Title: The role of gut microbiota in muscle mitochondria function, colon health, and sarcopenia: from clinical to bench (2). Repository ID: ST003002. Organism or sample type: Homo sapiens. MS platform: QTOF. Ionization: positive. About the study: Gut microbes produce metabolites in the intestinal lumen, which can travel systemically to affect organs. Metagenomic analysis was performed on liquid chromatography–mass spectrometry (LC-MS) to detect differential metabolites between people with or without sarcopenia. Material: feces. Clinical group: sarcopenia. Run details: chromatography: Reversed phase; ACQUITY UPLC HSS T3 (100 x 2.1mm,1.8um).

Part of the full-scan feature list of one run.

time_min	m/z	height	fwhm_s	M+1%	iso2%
1.22	457.3	3.2e3	2	24	-
1.22	251.1	1.8e3	4	-	-
1.23	229.2	9.4e5	4	9	1
1.24	70.1	2.8e3	4	-	-
1.24	161.0	2.5e3	4	-	-
1.25	166.1	7.3e3	4	7	-
1.26	174.1	5.2e3	3	8	-
1.26	157.0	2.4e3	4	-	-
1.27	137.0	2.7e4	1	7	-
1.28	160.1	1.1e4	3	-	-
1.29	137.0	4.9e4	3	2	-
1.29	291.1	5.7e3	4	-	-
1.29	189.0	4.5e3	3	-	-
1.29	307.0	4.3e3	4	-	-
1.29	269.1	3.9e3	3	27	-
1.29	427.2	1.9e3	2	21	-
1.30	160.1	1.2e4	4	-	-
1.30	200.1	7.4e3	3	10	-
1.30	108.0	2.8e3	3	-	-
1.30	159.0	2.4e3	11	-	-
1.31	99.0	3.4e4	6	-	-
1.31	121.1	5.3e3	7	-	-
1.31	241.2	2.4e4	4	9	-
1.31	156.1	1.8e3	5	-	-
1.32	152.1	9.0e3	4	-	-
1.32	284.1	5.5e3	4	12	-
1.32	165.1	3.6e3	11	-	-
1.34	244.2	3.0e3	5	13	-
1.35	99.0	3.9e4	5	-	-
1.35	160.1	9.9e3	5	-	-
1.36	182.1	2.1e3	5	-	-
1.36	157.1	2.0e3	4	-	-
1.37	240.1	2.2e3	6	-	-
1.41	217.2	3.5e3	2	10	-
1.41	111.0	2.6e3	8	-	-
1.41	166.1	1.8e3	3	-	-
1.42	258.1	6.2e3	10	-	-
1.42	203.1	5.7e3	2	-	-
1.43	99.0	4.2e4	2	-	-
1.44	923.0	2.1e4	179	-	-
1.44	137.0	1.2e4	5	-	-
1.46	203.1	8.5e3	3	10	-
1.46	185.1	7.1e3	4	9	-
1.46	225.1	5.2e3	4	-	-
1.46	84.1	2.1e3	6	-	-
1.46	922.0	1.9e5	37	-	-
1.46	165.1	2.4e3	3	-	-
1.47	159.0	2.9e3	3	-	-
1.48	99.0	4.4e4	3	-	-
1.49	434.2	1.3e5	6	13	5
1.49	182.1	3.4e3	5	9	-
1.50	152.1	1.2e4	5	-	-
1.50	182.1	5.5e3	5	6	-
1.50	180.1	2.2e3	2	-	-
1.51	79.0	5.4e4	11	-	-
1.51	99.0	4.7e4	3	-	-
1.52	165.1	2.1e3	14	-	-
1.55	180.1	4.1e3	6	-	-
1.55	190.9	2.1e3	4	-	-
1.56	229.2	4.1e3	9	-	-
1.56	164.1	1.0e4	6	-	-
1.57	210.1	3.4e4	5	8	-
1.62	180.1	1.3e4	6	9	-
1.65	200.1	2.4e3	5	-	-
1.66	157.0	3.8e3	89	-	-
1.66	114.9	9.1e3	62	-	-
1.67	99.0	5.8e4	8	-	-
1.67	72.9	4.3e3	58	-	-
1.68	159.0	3.9e3	66	-	-
1.68	215.0	3.3e3	57	-	-
1.68	173.0	2.1e3	59	-	-
1.69	174.0	1.3e4	57	6	-
1.69	180.1	5.0e3	2	-	-
1.70	99.0	5.5e4	2	-	-
1.70	150.1	3.4e3	4	-	-
1.70	203.1	3.3e3	3	-	-
1.71	268.1	9.9e4	4	7	1
1.71	136.1	1.6e4	4	-	-
1.72	233.1	3.1e3	2	-	-
1.73	173.2	3.0e3	2	-	-
1.74	160.1	2.7e3	5	-	-
1.74	180.1	2.3e3	2	-	-
1.74	219.1	1.9e3	6	-	-
1.75	156.0	5.6e3	74	6	-
1.75	189.1	3.0e3	5	-	-
1.75	99.0	5.4e4	5	-	-
1.75	281.1	3.3e3	5	13	12
1.77	922.0	1.8e5	6	-	-
1.78	86.1	5.8e3	10	6	-
1.79	173.2	6.4e4	3	6	2
1.79	252.1	5.3e4	4	7	-
1.79	136.1	2.6e4	3	5	-
1.79	156.1	2.5e3	4	-	-
1.80	107.0	4.5e3	4	-	-
1.81	120.1	2.4e5	4	5	-
1.81	166.1	2.0e5	3	5	-
1.81	103.1	1.9e4	4	6	5
1.81	131.0	7.4e3	3	-	-
1.81	264.1	5.5e3	4	-	-
1.81	77.0	4.9e3	4	-	-
1.81	149.1	2.5e3	4	-	-
1.81	79.1	2.3e3	4	-	-
1.81	91.1	2.3e3	4	-	-
1.84	99.0	4.8e4	2	-	-
1.86	99.0	5.3e4	3	2	-
1.86	250.1	4.0e3	3	14	-
1.87	127.0	8.0e3	2	6	-
1.90	203.1	2.8e3	4	-	-
1.90	171.1	5.6e3	3	8	-
1.90	210.1	2.7e3	3	-	-
1.91	238.1	3.2e3	1	-	-
1.92	229.2	2.4e3	6	-	-
1.93	99.0	5.5e4	2	-	-
1.93	255.1	3.5e3	3	17	-
1.94	238.1	7.1e3	3	12	6
1.94	277.1	3.6e3	3	12	-
1.95	220.1	2.6e3	3	16	-
1.96	100.1	5.7e4	3	3	-
1.96	99.0	5.3e4	3	-	-
1.96	282.1	2.5e3	3	15	-
1.96	122.1	2.1e3	4	-	-
1.97	217.2	6.0e3	2	10	-
1.97	239.1	3.5e3	2	15	-
1.98	199.1	4.0e3	4	11	-
2.00	86.1	1.9e3	6	-	-
2.01	448.2	6.1e3	5	18	10
2.01	231.2	5.6e3	4	12	-
2.02	99.0	5.1e4	3	-	-
2.02	281.1	2.2e3	4	-	-
2.03	195.1	2.6e3	2	-	-
2.03	182.1	2.0e3	3	-	-
2.04	217.1	4.9e3	2	-	-
2.05	203.2	5.7e3	1	13	-
2.05	196.1	2.0e3	4	-	-
2.06	220.1	6.9e4	3	6	1
2.06	242.1	3.5e4	3	6	-
2.06	203.2	8.5e3	2	9	-
2.06	258.1	3.4e3	3	11	-
2.06	461.2	2.7e3	2	19	-
2.06	202.1	2.3e3	3	-	-
2.06	185.2	1.9e3	3	20	-
2.10	922.0	1.7e5	43	-	-
2.10	99.0	4.9e4	4	-	-
2.10	229.2	6.6e3	5	-	-
2.11	230.1	1.0e4	3	-	-
2.15	140.0	6.5e3	143	-	-
2.18	231.2	1.7e4	3	9	-
2.19	203.2	4.5e3	4	-	-
2.22	196.1	1.2e4	3	10	-
2.22	111.0	8.7e3	3	-	-
2.22	225.1	4.2e3	3	11	-
2.24	254.2	5.9e3	3	4	-
2.24	264.1	2.8e3	4	21	-
2.26	185.1	3.2e3	3	9	-
2.27	162.1	8.4e3	3	8	-
2.27	282.1	6.8e3	3	8	-
2.27	230.1	6.0e3	3	6	-
2.27	208.1	5.2e3	3	15	-
2.28	230.0	2.9e3	3	-	-
2.29	187.1	2.0e4	3	7	-
2.29	209.1	5.8e3	3	-	-
2.29	145.1	4.2e3	3	-	-
2.29	86.1	2.6e3	6	-	-
2.29	99.0	4.3e4	2	-	-
2.31	181.1	4.2e3	3	12	10
2.31	138.1	2.9e3	3	16	-
2.31	105.1	2.5e3	4	-	-
2.32	216.1	2.4e3	4	21	-
2.33	99.0	4.6e4	7	-	-
2.33	229.2	2.6e3	4	-	-
2.34	187.2	2.5e3	4	-	-
2.34	266.1	2.4e3	1	-	-
2.34	210.2	2.0e3	4	-	-
2.35	193.1	2.8e3	4	15	14
2.36	210.1	6.9e3	3	12	-
2.36	192.1	5.7e3	3	-	-
2.36	193.1	2.9e3	2	14	13
2.38	300.2	6.2e4	3	11	1
2.39	188.1	3.1e4	3	9	-
2.39	205.1	2.0e4	3	9	-
2.39	261.1	1.5e4	2	-	-
2.39	239.1	9.8e3	2	11	-
2.39	231.2	4.8e3	2	14	-
2.39	146.1	2.4e3	4	-	-
2.40	181.1	2.2e3	3	-	-
2.44	200.0	1.1e4	3	9	25
2.44	154.0	7.3e3	3	8	-
2.44	299.1	4.4e3	2	-	-
2.44	156.0	2.4e3	3	-	-
2.49	272.1	6.2e3	4	13	-
2.49	187.2	9.6e4	2	7	-
2.49	170.2	2.5e3	3	-	-
2.50	86.1	5.7e3	4	-	-
2.51	262.2	1.3e4	4	13	-
2.53	100.1	3.5e3	3	-	-
2.54	286.1	2.4e4	3	13	2
2.55	99.0	4.3e4	2	-	-
2.55	230.1	3.7e3	3	-	-
2.57	99.0	4.3e4	1	-	-
2.59	99.0	4.3e4	1	-	-
2.61	207.1	3.7e3	3	12	-
2.62	245.2	4.0e3	3	14	-
2.64	99.0	4.3e4	6	-	-
2.64	210.1	2.1e3	3	-	-
2.66	283.2	8.8e3	2	12	3
2.67	305.2	2.1e4	2	10	1
2.67	300.2	1.2e4	2	9	-
2.67	321.1	2.0e3	2	19	-
2.68	248.1	1.8e4	2	9	-
2.68	319.2	3.3e3	3	26	-
2.69	101.9	2.7e3	135	-	-
2.69	159.0	2.6e3	12	-	-
2.70	295.2	1.8e3	4	24	-
2.71	223.1	3.3e3	2	-	-
2.72	201.2	1.2e4	3	9	-
2.72	196.1	2.4e3	3	-	-
2.73	314.2	1.2e4	3	8	-
2.76	114.1	4.2e3	3	-	-
2.77	210.1	2.2e3	3	-	-
2.80	99.0	4.0e4	6	-	-
2.80	144.1	2.1e4	3	9	-
2.80	161.1	2.3e3	3	-	-
2.82	922.0	1.5e5	5	-	-
2.82	298.1	4.3e3	3	14	-
2.82	310.1	3.0e3	3	23	14
2.83	196.1	1.3e4	3	9	-
2.85	245.2	4.2e3	4	14	-
2.85	130.2	2.6e3	4	-	-
2.85	356.1	1.8e3	4	24	-
2.87	532.8	4.0e3	3	21	-
2.87	86.1	2.4e3	3	-	-
2.87	183.1	2.3e3	4	-	-
2.88	221.2	5.5e4	3	10	1
2.88	521.8	5.3e3	3	18	-
2.88	522.3	2.8e3	3	-	-
2.88	533.3	2.5e3	3	-	-
2.88	540.8	1.9e3	3	19	-
2.88	349.2	1.4e4	1	12	3
2.88	365.2	2.0e3	2	19	-
2.89	344.2	1.9e4	2	12	-
2.89	327.2	3.9e3	2	15	-
2.91	296.1	2.7e3	3	17	-
2.91	159.0	2.1e3	4	21	-
2.92	234.1	3.5e3	1	12	-
2.92	303.1	1.8e3	4	23	-
2.93	157.0	2.7e3	31	-	-
2.93	256.1	2.4e3	3	-	-
2.93	234.1	6.0e3	2	-	-
2.95	541.3	2.6e3	3	26	-
2.99	99.0	3.6e4	3	-	-
2.99	245.2	4.4e3	3	13	-
2.99	286.1	2.1e3	3	25	-
3.01	922.0	1.4e5	2	-	-
3.01	273.2	2.0e3	3	-	-
3.03	99.0	3.4e4	3	-	-
3.04	110.1	1.4e4	3	3	-
3.04	185.1	3.1e3	3	12	-
3.04	82.1	2.6e3	3	-	-
3.04	223.0	1.8e3	3	-	-
3.08	393.2	9.9e3	2	14	-
3.08	388.3	1.9e4	2	12	2
3.08	231.1	2.2e3	3	20	-
3.11	922.0	1.4e5	50	-	-
3.13	159.0	2.0e3	53	-	-
3.18	99.0	3.3e4	1	-	-
3.19	342.2	8.2e5	4	15	1
3.19	297.1	5.1e3	4	18	17
3.21	99.0	3.1e4	2	-	-
3.21	387.2	4.6e3	8	19	-
3.23	340.3	2.7e3	3	19	-
3.24	432.3	1.4e4	2	15	-
3.24	437.2	6.8e3	2	16	-
3.25	99.0	3.2e4	3	-	-
3.29	99.0	3.2e4	6	-	-
3.32	235.2	8.9e5	5	13	1
3.32	86.1	4.2e4	4	4	-
3.32	257.2	5.1e3	4	13	-
3.37	188.1	2.1e3	3	-	-
3.37	279.2	2.0e3	4	-	-
3.37	170.1	1.9e3	3	-	-
3.38	476.3	1.1e4	2	15	-
3.38	481.3	4.1e3	2	18	-
3.40	99.0	2.8e4	7	-	-
3.40	157.0	2.2e3	44	17	-
3.41	321.1	1.8e3	3	-	-
3.46	184.1	5.7e3	4	-	-
3.52	99.0	2.7e4	3	-	-
3.52	520.3	7.0e3	3	19	-
3.52	525.3	2.6e3	3	-	-
3.52	291.1	1.9e3	3	17	-
3.53	146.1	4.2e3	2	9	-
3.56	107.0	1.8e3	3	-	-
3.56	126.1	1.8e3	3	-	-
3.57	323.2	7.6e3	3	15	-
3.57	345.1	2.5e3	3	18	-
3.57	230.1	2.2e3	3	-	-
3.61	214.1	2.9e3	3	-	-
3.62	453.3	2.8e3	3	23	-
3.62	126.1	3.0e3	3	13	-
3.63	564.4	4.7e3	2	19	-
3.63	208.1	3.5e3	3	-	-
3.64	298.1	8.3e3	2	16	-
3.67	170.1	7.5e3	3	8	-
3.67	188.1	4.4e3	3	9	-
3.67	345.1	4.3e3	3	18	17
3.67	323.2	4.2e3	3	17	20
3.67	156.1	3.3e3	3	-	-
3.67	138.1	2.2e3	3	-	-
3.67	182.1	2.2e3	3	-	-
3.71	186.1	3.0e3	3	-	-
3.72	337.2	2.7e3	5	17	-
3.72	369.2	2.6e3	17	22	-
3.73	608.4	2.8e3	3	20	-
3.73	174.1	2.1e3	3	-	-
3.78	226.1	2.9e3	2	17	-
3.78	251.2	1.8e3	4	-	-
3.79	310.1	2.3e3	3	32	-
3.83	99.0	2.4e4	3	-	-
3.84	356.2	3.1e3	2	24	-
3.87	99.0	2.3e4	3	-	-
3.90	235.1	3.6e3	3	14	-
3.90	257.1	3.1e3	3	-	-
3.91	307.2	2.6e3	3	19	-
3.91	329.1	2.0e3	3	-	-
3.91	99.0	2.5e4	3	2	-
3.93	339.2	2.7e3	3	21	-
3.96	325.2	3.9e3	3	17	-
4.00	192.1	2.0e3	4	14	-
4.00	182.1	2.0e3	2	-	-
4.01	307.2	7.9e3	3	14	8
4.01	329.1	4.8e3	3	20	-
4.07	146.1	2.2e4	3	9	-
4.07	130.1	3.5e3	3	12	-
4.08	922.0	1.2e5	15	-	-
4.10	182.1	8.3e3	2	-	-
4.11	307.2	2.9e3	3	-	-
4.12	243.1	3.2e3	3	-	-
4.14	359.2	1.6e4	5	14	3
4.14	337.2	1.4e4	5	17	-
4.14	182.1	1.1e4	3	9	-
4.14	695.3	5.0e3	2	30	-
4.14	164.1	4.7e3	5	-	-
4.14	375.1	2.2e3	5	18	-
4.14	673.3	1.9e3	2	32	-
4.16	607.3	3.2e3	7	30	-
4.18	99.0	1.9e4	11	-	-
4.19	395.2	8.0e3	12	22	-
4.26	635.3	1.1e4	5	28	-
4.27	198.1	3.5e3	2	12	-
4.27	353.2	2.7e3	3	16	-
4.28	218.2	1.3e4	3	10	4
4.29	351.2	3.3e3	3	21	-
4.30	637.3	7.4e3	3	28	-
4.31	468.2	1.3e4	6	21	-
4.34	361.2	2.0e3	4	-	-
4.35	163.1	1.3e4	8	-	-
4.35	107.1	4.5e3	4	-	-
4.35	89.1	3.7e3	8	-	-
4.35	339.2	2.6e3	4	-	-
4.36	185.1	6.8e4	7	5	1
4.36	261.1	3.1e3	7	-	-
4.38	359.2	7.5e3	3	14	-
4.38	337.2	7.4e3	3	16	-
4.38	695.3	1.9e3	2	35	-
4.40	922.0	1.1e5	14	-	-
4.41	262.2	2.8e3	3	16	-
4.41	470.3	2.7e3	4	33	-
4.42	281.0	6.8e3	3	10	7
4.42	609.3	5.0e3	4	32	-
4.44	164.1	3.0e3	3	-	-
4.45	361.1	8.8e3	3	12	4
4.45	361.2	6.6e3	3	16	6
4.45	182.1	6.2e3	2	11	-
4.45	237.2	5.4e3	1	-	-
4.45	699.4	3.5e3	2	38	-
4.46	178.1	5.6e3	1	-	-
4.46	355.2	3.7e3	3	18	-
4.48	237.2	9.7e4	3	9	1
4.48	473.3	1.0e4	2	23	-
4.48	315.1	6.9e3	3	17	-
4.49	178.1	2.5e4	3	8	-
4.49	259.1	1.3e4	3	11	-
4.49	177.1	1.2e4	3	-	-
4.49	236.1	2.7e3	3	-	-
4.49	446.3	1.8e3	3	21	-
4.50	210.1	6.3e3	8	12	-
4.50	225.1	3.8e3	3	12	-
4.50	265.1	3.0e3	3	15	-
4.51	333.2	2.0e3	7	23	-
4.52	351.2	2.1e3	5	24	-
4.54	607.3	3.4e3	6	35	-
4.55	418.2	1.4e4	3	21	-
4.57	639.3	5.6e3	4	30	-
4.57	305.2	3.4e3	3	23	-
4.60	181.0	3.0e3	4	-	-
4.60	319.2	4.8e4	2	11	-
4.60	659.3	3.7e4	2	24	15
4.60	637.3	2.3e4	2	24	-
4.60	341.1	2.0e4	2	14	14
4.60	357.1	3.2e3	3	17	14
